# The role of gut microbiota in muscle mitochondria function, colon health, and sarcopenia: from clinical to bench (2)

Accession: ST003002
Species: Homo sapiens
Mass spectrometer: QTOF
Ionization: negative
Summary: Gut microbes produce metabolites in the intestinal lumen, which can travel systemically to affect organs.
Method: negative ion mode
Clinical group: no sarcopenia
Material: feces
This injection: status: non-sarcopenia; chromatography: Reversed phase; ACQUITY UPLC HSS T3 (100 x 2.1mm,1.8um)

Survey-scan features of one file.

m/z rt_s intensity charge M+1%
396.129 220 8.8e2 - -
315.087 220 8.2e2 - -
357.121 220 6.2e2 - -
394.114 220 5.8e2 - -
384.141 220 5.4e2 - -
247.058 220 5.1e2 - -
349.940 220 4.0e2 - -
983.990 220 4.0e2 - -
313.072 220 3.4e2 - -
131.072 221 1.1e3 - -
363.942 221 2.7e2 - -
258.819 221 3.7e2 - -
329.102 222 2.7e2 - -
241.108 222 1.1e3 - -
173.012 222 2.7e2 - -
227.128 223 3.3e2 - -
514.892 223 3.3e2 - -
269.914 223 3.4e2 - -
261.134 223 2.8e2 - -
113.989 224 3.3e2 - -
411.074 224 3.2e2 - -
256.821 224 2.7e2 - -
413.090 225 3.7e2 - -
468.245 225 5.0e2 - -
179.034 226 3.7e2 - -
311.149 226 3.8e2 - -
201.025 226 3.8e2 - -
184.883 226 3.8e2 - -
181.839 226 3.7e2 - -
97.960 226 3.4e2 - -
373.092 226 3.3e2 - -
99.926 226 2.6e2 - -
515.277 227 1.2e3 - -
542.296 227 9.8e2 - -
99.082 227 6.6e2 - -
577.266 227 3.5e2 - -
313.071 227 6.7e2 - -
232.059 227 2.9e2 - -
269.081 228 1.2e3 - -
267.066 228 7.5e2 - -
311.056 228 3.2e2 - -
378.082 228 4.6e2 - -
131.071 229 4.7e2 - -
363.942 229 2.9e2 - -
194.928 229 1.1e3 - -
209.949 230 1.2e3 - -
166.866 230 4.2e2 - -
185.875 230 2.6e2 - -
223.845 230 7.1e2 - -
141.017 231 7.1e2 - -
218.086 231 5.5e2 - -
355.906 231 3.8e2 - -
173.013 231 3.5e2 - -
408.093 232 3.1e2 - -
1036.991 232 2.9e2 - -
347.113 232 1.2e3 - -
195.933 232 7.4e2 - -
220.847 232 4.8e2 - -
410.109 232 4.4e2 - -
240.051 232 4.4e2 - -
254.949 232 3.8e2 - -
123.009 233 4.9e2 - -
217.851 233 4.4e2 - -
219.124 233 3.6e2 - -
101.061 233 3.0e2 - -
311.057 234 3.9e2 - -
217.108 234 5.1e2 - -
199.098 235 5.6e2 - -
215.129 235 5.4e2 - -
341.066 235 5.2e2 - -
307.931 235 3.5e2 - -
983.990 235 2.9e2 - -
343.081 235 8.6e2 - -
323.044 235 4.5e2 - -
313.016 235 3.0e2 - -
356.019 235 2.8e2 - -
328.993 236 9.9e2 - -
323.901 236 7.5e2 - -
263.024 236 6.2e2 - -
405.042 236 5.3e2 - -
459.978 236 4.0e2 - -
147.045 236 3.3e2 - -
265.998 236 1.2e3 - -
135.046 236 1.1e3 - -
535.127 236 1.1e3 - -
432.060 236 1.0e3 - -
474.024 236 7.7e2 - -
386.045 236 7.0e2 - -
92.027 236 6.7e2 - -
225.011 236 6.6e2 - -
586.068 236 5.8e2 - -
429.086 236 5.2e2 - -
238.980 236 5.1e2 - -
300.972 236 4.5e2 - -
93.035 236 4.3e2 - -
280.003 236 4.2e2 - -
255.959 236 3.6e2 - -
309.134 237 9.9e2 - -
467.032 237 9.0e2 - -
290.928 237 7.5e2 - -
369.067 237 6.8e2 - -
301.975 237 6.4e2 - -
370.882 237 4.9e2 - -
387.905 237 4.9e2 - -
292.925 237 4.1e2 - -
166.834 237 3.1e2 - -
247.058 237 1.1e3 - -
427.130 237 6.1e2 - -
187.007 237 4.8e2 - -
385.908 238 6.6e2 - -
392.098 238 5.0e2 - -
322.133 238 4.4e2 - -
351.938 238 4.3e2 - -
327.088 238 3.9e2 - -
349.941 239 6.6e2 - -
214.030 240 8.5e2 - -
320.906 240 7.3e2 - -
298.946 240 6.8e2 - -
317.035 240 5.9e2 - -
376.923 240 4.1e2 - -
291.989 240 2.9e2 - -
241.049 240 9.1e2 - -
238.074 240 8.3e2 - -
201.889 240 5.2e2 - -
276.020 240 4.8e2 - -
103.920 240 4.6e2 - -
111.075 240 4.0e2 - -
314.061 241 5.6e2 - -
243.899 241 5.1e2 - -
217.851 241 4.5e2 - -
300.943 241 4.4e2 - -
258.819 241 3.1e2 - -
365.079 241 2.8e2 - -
341.066 241 4.9e2 - -
256.822 241 3.4e2 - -
145.862 242 3.0e2 - -
137.025 242 6.1e2 - -
166.866 242 3.6e2 - -
187.098 242 3.5e2 - -
493.145 242 2.9e2 - -
232.059 243 6.9e2 - -
168.888 243 3.1e2 - -
267.065 244 5.4e2 - -
256.037 244 5.2e2 - -
160.040 244 4.7e2 - -
468.103 244 4.3e2 - -
380.902 244 3.9e2 - -
486.113 244 3.4e2 - -
203.046 244 3.4e2 - -
162.056 244 3.0e2 - -
236.056 244 1.2e3 - -
265.046 244 1.2e3 - -
127.871 244 1.1e3 - -
142.066 244 9.6e2 - -
190.051 244 9.4e2 - -
132.046 244 9.3e2 - -
405.108 244 9.3e2 - -
191.047 244 9.0e2 - -
437.097 244 8.8e2 1 34
409.139 244 8.5e2 - -
218.046 244 7.8e2 - -
363.098 244 7.4e2 - -
234.041 244 6.7e2 - -
375.098 244 5.6e2 - -
286.070 244 5.0e2 - -
365.113 244 4.9e2 - -
131.038 244 4.8e2 - -
347.103 244 4.6e2 - -
364.907 244 3.9e2 - -
394.103 244 3.8e2 - -
319.108 244 3.8e2 - -
361.083 244 3.6e2 - -
202.051 244 2.8e2 - -
407.123 245 1.0e3 - -
186.056 245 9.8e2 - -
324.015 245 6.8e2 - -
439.113 245 6.7e2 - -
172.040 245 5.6e2 - -
262.025 245 5.4e2 - -
382.900 245 5.2e2 - -
328.042 245 4.9e2 - -
346.972 245 3.7e2 - -
362.055 245 3.6e2 - -
421.058 245 3.2e2 - -
289.044 245 8.0e2 - -
435.082 245 3.5e2 - -
193.050 246 5.9e2 - -
269.081 246 5.5e2 - -
567.314 246 3.7e2 - -
97.960 246 3.0e2 - -
507.161 247 6.7e2 - -
259.145 248 5.7e2 - -
189.858 248 3.0e2 - -
371.137 248 2.9e2 - -
335.161 248 1.2e3 - -
194.956 248 3.9e2 - -
303.135 249 5.2e2 - -
168.887 249 4.8e2 - -
254.949 249 4.1e2 - -
213.113 249 4.2e2 - -
185.874 250 2.8e2 - -
343.083 250 3.8e2 - -
294.134 251 5.5e2 - -
217.852 251 4.3e2 - -
203.887 251 3.8e2 - -
165.913 251 3.6e2 - -
421.059 252 4.6e2 - -
378.083 252 3.9e2 - -
184.882 252 3.5e2 - -
194.928 252 1.1e3 - -
423.075 252 1.0e3 - -
523.327 252 6.3e2 - -
499.281 252 4.4e2 - -
231.123 252 3.0e2 - -
222.845 252 3.0e2 - -
313.071 253 6.5e2 - -
269.081 253 6.6e2 - -
363.181 254 1.1e3 - -
245.895 254 3.2e2 - -
329.103 254 2.7e2 - -
138.019 254 6.3e2 - -
439.069 254 6.0e2 - -
319.191 254 5.3e2 - -
181.838 254 3.2e2 - -
145.862 254 2.8e2 - -
122.894 255 5.3e2 - -
227.129 255 3.6e2 - -
113.989 255 3.0e2 - -
119.037 255 2.8e2 - -
211.946 255 2.7e2 - -
345.098 256 9.8e2 - -
408.093 256 7.3e2 - -
259.050 256 5.7e2 - -
198.907 256 5.3e2 - -
183.064 256 4.0e2 - -
149.009 257 5.9e2 - -
313.948 257 4.9e2 - -
173.118 257 2.8e2 - -
378.119 257 5.0e2 - -
385.168 258 1.1e3 - -
380.134 258 8.3e2 - -
193.816 258 5.7e2 - -
97.960 258 2.8e2 - -
327.910 259 4.1e2 - -
164.066 260 9.8e2 - -
220.098 260 5.7e2 - -
120.076 260 7.5e2 - -
195.067 260 5.9e2 - -
246.075 261 1.1e3 - -
254.949 261 3.1e2 - -
363.942 261 2.6e2 - -
303.135 262 5.7e2 - -
253.827 262 3.3e2 - -
181.839 262 3.2e2 - -
335.161 263 7.5e2 - -
145.087 263 6.3e2 - -
259.145 263 6.1e2 - -
243.124 263 4.2e2 - -
258.819 263 4.1e2 - -
233.139 263 3.7e2 - -
299.092 263 3.0e2 - -
365.079 264 7.3e2 - -
453.966 264 6.8e2 - -
489.943 264 6.7e2 - -
447.204 264 6.5e2 - -
135.046 264 4.6e2 - -
231.052 264 4.0e2 - -
268.954 264 2.5e2 - -
441.828 264 7.9e2 - -
232.984 264 6.5e2 - -
491.941 264 5.9e2 - -
245.139 264 4.2e2 - -
292.961 264 3.8e2 - -
514.892 264 3.3e2 - -
203.886 264 3.0e2 - -
248.978 265 1.0e3 - -
439.831 265 9.8e2 - -
323.975 265 7.8e2 - -
232.059 265 4.9e2 - -
319.977 265 4.4e2 - -
277.970 265 3.4e2 - -
145.862 265 3.1e2 - -
173.081 266 3.4e2 - -
345.097 267 8.0e2 - -
408.093 267 3.0e2 - -
317.102 268 5.8e2 - -
315.086 268 5.7e2 - -
343.083 268 4.0e2 - -
173.012 268 3.6e2 - -
210.949 268 3.3e2 - -
203.886 268 3.4e2 - -
220.115 269 8.7e2 - -
146.058 269 5.8e2 - -
280.123 269 3.9e2 - -
447.205 269 6.4e2 - -
184.881 269 3.1e2 - -
170.885 270 5.3e2 - -
185.874 270 2.3e2 - -
241.144 271 7.5e2 - -
765.332 271 5.7e2 - -
144.045 271 5.5e2 - -
268.953 271 3.0e2 - -
194.956 271 3.9e2 - -
289.164 271 3.3e2 - -
409.058 272 4.3e2 - -
187.861 272 3.3e2 - -
381.101 272 3.8e2 - -
119.037 272 3.7e2 - -
387.108 273 3.6e2 - -
145.087 273 2.7e2 - -
198.808 273 2.7e2 - -
331.045 273 9.7e2 - -
97.961 273 2.5e2 - -
283.967 274 6.9e2 - -
211.947 274 3.0e2 - -
347.161 274 4.2e2 - -
168.887 274 3.1e2 - -
425.053 275 7.6e2 - -
245.895 275 3.7e2 - -
345.096 275 3.6e2 - -
439.069 275 3.4e2 - -
231.052 275 2.9e2 - -
423.039 275 3.2e2 - -
255.114 276 1.0e3 - -
277.920 276 5.1e2 - -
315.134 276 3.4e2 - -
295.886 276 7.8e2 - -
297.883 276 7.0e2 - -
217.048 276 6.4e2 - -
293.035 276 5.3e2 - -
352.175 276 5.2e2 - -
220.023 276 3.8e2 - -
353.127 277 4.8e2 - -
296.008 277 3.9e2 - -
380.146 277 7.2e2 - -
200.129 277 6.3e2 - -
355.143 277 5.7e2 - -
466.291 277 4.0e2 - -
437.054 277 3.1e2 - -
135.046 278 1.0e3 - -
381.108 278 5.8e2 - -
160.106 278 5.6e2 - -
232.059 278 3.8e2 - -
253.826 278 3.6e2 - -
178.051 279 1.0e3 - -
229.061 279 8.2e2 - -
430.124 279 7.7e2 - -
315.086 279 6.2e2 - -
403.104 279 5.2e2 - -
444.104 279 4.7e2 - -
463.080 279 4.6e2 - -
410.098 279 4.2e2 - -
450.091 279 3.3e2 - -
423.072 279 3.2e2 - -
400.114 279 8.8e2 1 30
337.119 279 5.9e2 - -
313.071 279 5.9e2 - -
401.090 279 5.5e2 - -
331.128 279 4.6e2 - -
285.964 280 5.2e2 - -
201.113 280 4.0e2 - -
161.026 280 3.4e2 - -
257.130 280 9.7e2 - -
389.091 280 8.5e2 - -
119.037 280 3.5e2 - -
220.846 281 6.2e2 - -
297.076 281 3.9e2 - -
363.942 281 3.3e2 - -
389.122 281 4.3e2 - -
257.166 282 8.4e2 - -
229.144 282 6.3e2 - -
319.165 282 3.1e2 - -
200.129 283 8.6e2 - -
691.295 283 3.4e2 - -
648.262 283 3.0e2 - -
243.124 284 1.1e3 - -
709.250 284 8.2e2 - -
283.118 284 4.8e2 - -
727.373 284 2.7e2 - -
674.278 284 1.2e3 1 41
545.312 284 1.2e3 1 34
611.283 284 8.9e2 1 41
690.244 284 7.5e2 1 48
623.306 284 6.3e2 - -
380.146 285 1.1e3 - -
647.259 285 8.1e2 - -
353.127 285 5.3e2 - -
605.296 285 3.5e2 - -
725.218 285 3.2e2 - -
155.107 285 5.7e2 - -
649.258 285 3.3e2 - -
289.162 285 2.7e2 - -
710.251 286 3.6e2 - -
145.863 286 2.9e2 - -
165.913 286 2.7e2 - -
201.113 286 3.0e2 - -
339.108 287 8.9e2 - -
113.097 287 6.7e2 - -
222.832 287 5.6e2 - -
514.282 287 3.9e2 - -
